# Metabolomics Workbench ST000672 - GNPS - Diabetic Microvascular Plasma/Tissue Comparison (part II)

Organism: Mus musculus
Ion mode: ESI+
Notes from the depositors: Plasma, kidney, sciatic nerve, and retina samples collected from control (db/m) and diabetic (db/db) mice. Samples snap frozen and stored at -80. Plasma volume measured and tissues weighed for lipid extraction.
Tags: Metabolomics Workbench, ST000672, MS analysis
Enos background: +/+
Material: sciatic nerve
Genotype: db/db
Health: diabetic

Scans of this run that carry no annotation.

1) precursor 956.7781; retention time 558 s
strong (>30%): 898.724
medium (5-30%): 896.641 873.711 184.073
weak (<5%): 872.701

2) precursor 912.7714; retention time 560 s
strong (>30%): 895.735 877.724 853.592 615.493 613.478 601.515 599.497
medium (5-30%): 852.584 825.558 639.492 617.508 603.534 597.483 595.462 577.522 575.495 491.372 184.072

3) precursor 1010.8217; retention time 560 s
strong (>30%): 1010.835 992.843
medium (5-30%): 612.590 610.575 592.564 584.559 566.548 549.486
weak (<5%): 638.599 620.595 594.578 574.551 427.304 339.292 313.273 311.258 264.267

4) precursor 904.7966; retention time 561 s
strong (>30%): 869.757 846.683
medium (5-30%): 887.738 887.667 845.674 631.492 613.526 603.533 589.512 587.498 577.514 575.505 504.342 184.074
weak (<5%): 851.757 605.499 601.517 591.541

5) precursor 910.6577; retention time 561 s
strong (>30%): 910.664
medium (5-30%): 851.586
weak (<5%): 893.724 859.765 769.707 619.515 603.522 602.515 579.525 578.509 577.514 162.957

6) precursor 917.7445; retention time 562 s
strong (>30%): 882.762 859.693
medium (5-30%): 900.761 864.751 620.528 619.518 618.516 617.509 604.536 603.531 602.520 601.516 600.506 599.501
weak (<5%): 184.073

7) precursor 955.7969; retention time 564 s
strong (>30%): 955.802
medium (5-30%): 872.706
weak (<5%): 897.705 895.689 184.073 59.063

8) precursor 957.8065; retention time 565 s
strong (>30%): 957.811 899.727
medium (5-30%): 870.691
weak (<5%): 898.731 897.644 874.714 184.073

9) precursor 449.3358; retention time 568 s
strong (>30%): 449.338 59.064
weak (<5%): 350.338

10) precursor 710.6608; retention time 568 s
strong (>30%): 710.663 675.622 411.382
medium (5-30%): 693.635 339.286 264.267

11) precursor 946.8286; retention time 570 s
strong (>30%): 946.825 888.725
medium (5-30%): 911.792 873.709 859.694 845.678 601.513 184.073
weak (<5%): 929.801 887.713

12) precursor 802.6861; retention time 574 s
strong (>30%): 802.683
medium (5-30%): 687.623 661.611 640.622 601.516 573.485 505.420
weak (<5%): 785.661 785.599 784.750 784.655 622.611 547.470 531.439 519.438 503.410 366.372 184.072

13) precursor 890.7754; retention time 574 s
strong (>30%): 890.771 617.512 591.497
medium (5-30%): 873.752 603.533 593.512 577.518 575.503
weak (<5%): 886.728 872.710 855.740 619.526 589.481 545.456

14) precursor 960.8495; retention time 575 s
strong (>30%): 960.842 873.711
medium (5-30%): 872.704 184.073

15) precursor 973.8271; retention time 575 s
strong (>30%): 886.722 872.707
medium (5-30%): 184.072

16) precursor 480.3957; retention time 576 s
strong (>30%): 480.395 339.288 89.118 88.114
medium (5-30%): 463.395 445.115 372.971 308.297

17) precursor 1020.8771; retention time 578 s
strong (>30%): 1020.871 1002.863
medium (5-30%): 602.582 576.570 264.268
weak (<5%): 604.600

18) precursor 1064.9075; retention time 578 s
strong (>30%): 1064.899 1046.890
medium (5-30%): 638.605 620.596 602.584 427.305
weak (<5%): 646.607

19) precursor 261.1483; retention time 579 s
strong (>30%): 219.124 159.031 98.976
medium (5-30%): 244.148 202.123 201.064 160.033 158.995 141.039 140.999 139.999 99.995 99.981

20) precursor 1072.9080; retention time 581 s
strong (>30%): 1072.903 1054.896
medium (5-30%): 628.601
weak (<5%): 646.606 630.613 610.587 264.268

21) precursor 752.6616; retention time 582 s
strong (>30%): 752.669
medium (5-30%): 734.735 709.515 633.581 577.515 495.433 479.406 453.394
weak (<5%): 717.671 611.535 551.496 535.467 509.448 507.439 493.418 481.422 451.376 361.275

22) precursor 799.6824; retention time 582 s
strong (>30%): 781.664 392.288 391.284
medium (5-30%): 797.135 684.595 617.528 599.522 599.495 571.477 545.455 543.447 521.444 519.434 279.158 261.214 184.072 167.034 149.023

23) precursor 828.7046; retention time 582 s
strong (>30%): 828.700
medium (5-30%): 811.680 810.674 648.626 630.617 601.512 573.485 561.485
weak (<5%): 810.761 713.647 687.625 603.531 575.496 555.435 547.468 531.441 529.422 264.268

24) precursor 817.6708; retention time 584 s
strong (>30%): 800.678 602.520 576.505 575.502 546.456 544.442 520.442 518.426
medium (5-30%): 601.516 574.486 572.471 550.490 548.472 543.438 522.459 519.439 517.423 184.073

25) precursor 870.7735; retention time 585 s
strong (>30%): 853.716 599.495 598.489 575.492 574.489 573.480 572.474 184.073
medium (5-30%): 867.951 835.706 601.508 600.506 597.484 571.471
weak (<5%): 262.222 261.220

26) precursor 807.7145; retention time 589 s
strong (>30%): 807.715
medium (5-30%): 562.496 536.470 184.074
weak (<5%): 692.654 577.502 576.496 561.474 548.471 535.477 534.462 533.461 533.438 522.466 510.455 509.452 508.439 59.062

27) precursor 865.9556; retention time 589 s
strong (>30%): 848.736 606.549 592.498 578.518 577.514 552.501 89.117 88.113
medium (5-30%): 862.892 806.594 605.555 605.518 604.523 591.494 576.505 565.477 551.501 549.466

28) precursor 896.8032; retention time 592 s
strong (>30%): 879.732 601.508 600.504 599.496 598.488 597.482
medium (5-30%): 861.722 603.522 596.472
weak (<5%): 893.897 602.520 337.272 263.235 261.220

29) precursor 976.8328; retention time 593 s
strong (>30%): 976.822
medium (5-30%): 875.718
weak (<5%): 889.729 888.721 874.716 845.679 184.072 102.128 100.113

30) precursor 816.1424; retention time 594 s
strong (>30%): 184.072
medium (5-30%): 797.684

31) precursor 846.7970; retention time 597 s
strong (>30%): 829.715 601.508 600.504 575.493 574.488 573.481 572.474 551.491 550.489 549.477 548.473 547.467
medium (5-30%): 811.704 599.501 577.507 576.504 571.470 546.458

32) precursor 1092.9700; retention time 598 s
strong (>30%): 1074.919
medium (5-30%): 648.625 630.615
weak (<5%): 264.268

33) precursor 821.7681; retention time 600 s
strong (>30%): 576.504 575.501 550.488 549.485 548.473 547.469 524.474 522.457
medium (5-30%): 804.710 604.533 523.469 521.453
weak (<5%): 578.518

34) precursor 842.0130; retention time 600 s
strong (>30%): 750.713 599.493 548.486 184.071
medium (5-30%): 823.717 657.645 576.506 576.474 573.475 563.526 550.517 549.506 547.493 547.464 524.471 163.887 88.110

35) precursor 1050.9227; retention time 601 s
strong (>30%): 1050.920 1032.909
medium (5-30%): 632.629 614.619 264.268

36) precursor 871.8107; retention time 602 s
strong (>30%): 854.724 600.502 598.487 597.484 576.502 575.499 574.486 573.484
medium (5-30%): 868.970 836.715 602.518 601.516 599.500 578.518 572.473 571.469 262.224 261.221

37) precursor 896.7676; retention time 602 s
strong (>30%): 896.761 879.734 601.510 599.497 597.481
medium (5-30%): 893.904 861.726 603.526 601.101 339.288 337.272 263.236 261.220
weak (<5%): 617.509 600.527 525.463 317.247 245.225

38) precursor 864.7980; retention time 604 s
strong (>30%): 864.792
medium (5-30%): 88.113
weak (<5%): 847.742 605.550 584.471 577.514 549.486

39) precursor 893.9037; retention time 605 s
strong (>30%): 88.113
medium (5-30%): 876.760 578.518 576.507 89.116
weak (<5%): 620.460

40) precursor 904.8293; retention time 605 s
strong (>30%): 904.820 102.128

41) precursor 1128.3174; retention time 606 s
strong (>30%): 1128.316
medium (5-30%): 1111.282 1109.956 1058.928 632.622 429.088 355.070
weak (<5%): 1058.971 632.651 602.618 503.111 489.062 415.032 341.011 295.110 281.049 264.272 221.086

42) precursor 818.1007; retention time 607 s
strong (>30%): 184.074
medium (5-30%): 799.696 730.587 730.562 633.583 520.538 185.099 185.076

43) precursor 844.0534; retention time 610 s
strong (>30%): 184.072
medium (5-30%): 659.603 573.484 124.998
weak (<5%): 842.019

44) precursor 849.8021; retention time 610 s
strong (>30%): 578.514 577.509 576.501 575.495 552.500 551.494 550.488
medium (5-30%): 832.732 604.529 603.523 574.490 553.507 549.483 548.475
weak (<5%): 554.511

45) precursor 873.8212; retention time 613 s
strong (>30%): 856.741 602.518 600.503 599.500 578.519 576.502 575.499 574.488 573.485
medium (5-30%): 870.979 838.732 604.535 601.517 577.516 263.237 261.221 184.073
weak (<5%): 313.274

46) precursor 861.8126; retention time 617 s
strong (>30%): 844.745 602.521 588.505 587.501 576.505 575.501 574.489 564.504 563.502 562.489 561.485
medium (5-30%): 604.536 601.515 590.521 589.516 578.521 577.515 573.485

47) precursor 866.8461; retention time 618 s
strong (>30%): 88.113
medium (5-30%): 807.593 806.745 578.522 564.513 551.510 550.483 549.486 524.479
weak (<5%): 610.499 565.521 562.470 184.072

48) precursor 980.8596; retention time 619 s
strong (>30%): 980.846 879.736
medium (5-30%): 963.721 927.830 895.680 822.752 697.539 578.521 184.076 100.113
weak (<5%): 945.803 920.690 893.661 822.722 675.490 577.503 311.238 102.132

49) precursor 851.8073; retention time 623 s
strong (>30%): 578.517 577.510 552.504
medium (5-30%): 580.527 576.504 554.509 553.507 551.500
weak (<5%): 579.525 575.501

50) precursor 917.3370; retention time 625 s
strong (>30%): 917.342 613.888 612.882
weak (<5%): 614.894 611.875

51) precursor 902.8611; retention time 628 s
strong (>30%): 885.780 605.539 604.539 603.529 602.519 601.513
medium (5-30%): 867.769 629.546 607.554 600.505 599.502 339.289 265.253
weak (<5%): 899.927 606.553

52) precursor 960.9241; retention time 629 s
strong (>30%): 102.129
medium (5-30%): 873.710 88.114

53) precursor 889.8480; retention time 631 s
strong (>30%): 604.535 602.519 601.516 592.534 591.531 590.519 589.516
medium (5-30%): 872.773 616.534 615.531 603.532 588.503 587.499 576.502 575.500
weak (<5%): 618.548

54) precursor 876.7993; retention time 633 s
strong (>30%): 876.793 859.768 603.529 577.513 575.499
medium (5-30%): 873.997 605.538 605.139 579.522 579.265 579.098 578.907 578.526 339.288 313.273 265.251
weak (<5%): 239.236

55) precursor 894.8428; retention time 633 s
strong (>30%): 894.836
medium (5-30%): 835.621 578.522 88.113
weak (<5%): 891.953 835.588 834.767 834.743 711.618 709.608 689.646 595.521 577.541 577.512 552.503 551.498 550.487 184.070

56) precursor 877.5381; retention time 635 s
strong (>30%): 604.533 603.530 580.533 579.530 578.517 577.514 576.503 575.499
medium (5-30%): 874.996 860.773 606.547 605.547
weak (<5%): 265.252

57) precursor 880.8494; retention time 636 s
strong (>30%): 607.547 606.543 605.540 582.538 581.532 580.528 579.521 578.515 577.509
medium (5-30%): 863.787 604.536 603.531 583.548 576.505

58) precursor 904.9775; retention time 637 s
strong (>30%): 887.791 607.551 606.549 605.537 604.533 603.524 602.518
medium (5-30%): 901.929 869.782 631.556 630.550 601.516 577.510
weak (<5%): 576.504 265.251

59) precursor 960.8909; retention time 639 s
strong (>30%): 960.887
medium (5-30%): 873.704 102.129 88.114
weak (<5%): 957.817 872.701

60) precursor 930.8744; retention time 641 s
strong (>30%): 913.809 633.571 632.567 631.559 630.551 603.528
medium (5-30%): 895.799 629.543 628.534 607.555 606.550 605.539 604.535 602.519 601.513 600.503
weak (<5%): 927.855

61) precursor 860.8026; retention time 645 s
strong (>30%): 860.798 587.535 563.536 561.520
medium (5-30%): 843.773 601.514 575.499

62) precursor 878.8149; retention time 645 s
strong (>30%): 878.807 605.543 579.527 577.512
medium (5-30%): 876.007 861.784 607.538 607.159 579.090 578.525 551.499 265.251
weak (<5%): 239.236

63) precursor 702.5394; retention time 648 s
strong (>30%): 702.537 339.287
medium (5-30%): 390.274 364.258 313.273
weak (<5%): 684.530 392.290 311.259 266.279

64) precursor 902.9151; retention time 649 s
strong (>30%): 603.531
medium (5-30%): 885.785 605.546 601.515
weak (<5%): 602.520

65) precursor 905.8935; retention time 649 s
strong (>30%): 608.562 606.548 605.544 604.533 603.529
medium (5-30%): 902.940 888.803 632.565 631.562 607.565 578.519 577.516 576.505 265.252
weak (<5%): 575.501

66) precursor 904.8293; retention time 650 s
strong (>30%): 904.823 607.558 605.543 603.528
medium (5-30%): 901.938 887.799 631.560 577.514 575.499 265.252
weak (<5%): 341.304 263.236

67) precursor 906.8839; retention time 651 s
strong (>30%): 607.553 606.549 605.539 604.534 603.531
medium (5-30%): 889.807 633.571 632.566 609.568 608.566 579.524 577.512 576.504
weak (<5%): 903.939 578.518

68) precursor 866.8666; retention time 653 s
strong (>30%): 579.531
medium (5-30%): 593.547 565.516
weak (<5%): 551.501

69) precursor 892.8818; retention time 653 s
strong (>30%): 619.561 605.545 593.545 591.530 577.515
medium (5-30%): 875.801 607.560 579.531
weak (<5%): 889.973 565.516 265.252

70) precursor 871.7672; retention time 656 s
strong (>30%): 871.766
medium (5-30%): 589.553 574.492 184.073
weak (<5%): 868.979 868.893 854.729 686.610 615.581 603.531 601.509 600.507 599.503 598.486 579.530 576.501 573.489 185.075

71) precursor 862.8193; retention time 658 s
strong (>30%): 862.814 589.552 565.552 563.536
medium (5-30%): 845.792 603.532 591.566 577.516 575.499 561.521

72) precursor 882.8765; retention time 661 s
strong (>30%): 609.567 608.564 581.538 580.534 579.532
medium (5-30%): 607.560 552.503 535.540

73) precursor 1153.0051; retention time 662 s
strong (>30%): 1153.002 879.740
medium (5-30%): 881.753 855.734 853.723 601.516 599.497 597.486
weak (<5%): 1135.978 1057.753 985.756 861.726 603.529 577.517 575.499 573.482

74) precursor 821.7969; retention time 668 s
strong (>30%): 821.801 565.551 548.472 537.523
medium (5-30%): 734.564 579.533 576.502 575.499 550.562 550.488 549.478 548.540 547.541 547.469 524.477 523.465 522.448 506.499
